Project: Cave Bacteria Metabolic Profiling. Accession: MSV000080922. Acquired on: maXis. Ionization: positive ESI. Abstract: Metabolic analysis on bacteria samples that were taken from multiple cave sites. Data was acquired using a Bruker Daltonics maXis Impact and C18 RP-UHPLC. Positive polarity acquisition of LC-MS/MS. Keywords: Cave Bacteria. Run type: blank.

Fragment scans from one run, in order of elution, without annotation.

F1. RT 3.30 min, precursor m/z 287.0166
s [over 30%]: m/z 156.011,108.043,92.048
m [10 to 30%]: m/z 285.266,285.172,229.187,212.072,207.137,193.962,184.048,175.067,159.012,157.011,155.077,150.971,132.014,130.014,125.100,123.116,120.085,110.063,109.108,109.047,108.068,93.051,80.046,55.061
w [up to 10%]: m/z 138.087

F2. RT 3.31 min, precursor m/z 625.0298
s [over 30%]: m/z 623.031,622.028
m [10 to 30%]: m/z 540.004
w [up to 10%]: m/z 558.014,541.006,477.987,475.993,455.986,415.971,413.975,393.969

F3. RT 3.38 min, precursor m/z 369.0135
s [over 30%]: m/z 356.043,341.240,333.951,317.131,311.948,310.819,305.030,303.078,299.183,299.094,290.982,287.938,274.931,271.930,269.927,266.153,260.004,257.035,256.042,247.928,228.904,211.008,205.922,187.963,156.076,155.048,120.975,95.062

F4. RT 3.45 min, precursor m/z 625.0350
s [over 30%]: m/z 623.030,622.028
m [10 to 30%]: m/z 540.004
w [up to 10%]: m/z 558.014,541.007,477.988,475.993,455.986,415.971,413.976,393.967,351.958,331.953,289.943

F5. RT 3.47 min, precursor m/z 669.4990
s [over 30%]: m/z 622.026
m [10 to 30%]: m/z 624.013,623.039,602.024,540.009,499.226,408.024,192.095,185.087
w [up to 10%]: m/z 597.199,578.142,553.808,548.046,504.284,454.000,437.083,414.992,412.218,404.103,357.790,343.162,337.066,331.223,313.108,238.074,220.110,141.067,130.100

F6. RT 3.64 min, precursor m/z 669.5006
s [over 30%]: m/z 622.023
m [10 to 30%]: m/z 623.029,477.985,415.077,337.110,288.991
w [up to 10%]: m/z 582.015,534.203,476.000,466.945,423.060,396.946,377.944,349.956,346.148,336.946,331.209,328.984,307.168,285.968,270.823,245.931,245.087,234.179,211.149,168.064,156.069,146.068

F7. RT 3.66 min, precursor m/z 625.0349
s [over 30%]: m/z 623.031,622.028
m [10 to 30%]: m/z 540.004
w [up to 10%]: m/z 558.014,541.006,477.988,475.991,455.986,413.976,393.970,331.953

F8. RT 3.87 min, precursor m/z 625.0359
s [over 30%]: m/z 623.030,622.028
m [10 to 30%]: m/z 540.004
w [up to 10%]: m/z 558.014,541.005,477.987,475.992,455.986,415.971,413.974,393.968,331.953

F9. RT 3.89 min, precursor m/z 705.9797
s [over 30%]: m/z 644.013,622.032
m [10 to 30%]: m/z 705.985,685.948,645.005,602.007,530.786,464.200,361.076,356.171,343.236,285.007,245.161,222.882,182.133
w [up to 10%]: m/z 693.828,685.846,556.943,503.812,395.008,327.227,321.090,309.664,303.008,246.077,229.160,126.089,123.039

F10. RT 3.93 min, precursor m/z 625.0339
s [over 30%]: m/z 623.031,622.029
m [10 to 30%]: m/z 540.005
w [up to 10%]: m/z 558.015,541.008,477.988,475.992,455.986,415.972,413.975,393.969,331.953

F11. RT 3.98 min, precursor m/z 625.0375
s [over 30%]: m/z 623.031,622.029
m [10 to 30%]: m/z 540.003
w [up to 10%]: m/z 558.015,541.008,477.987,475.993,455.986,415.970,413.977,393.969,331.953

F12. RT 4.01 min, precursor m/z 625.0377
s [over 30%]: m/z 623.030,622.028
m [10 to 30%]: m/z 540.004
w [up to 10%]: m/z 558.015,541.006,477.988,475.992,455.986,415.971,413.974,393.970,331.954
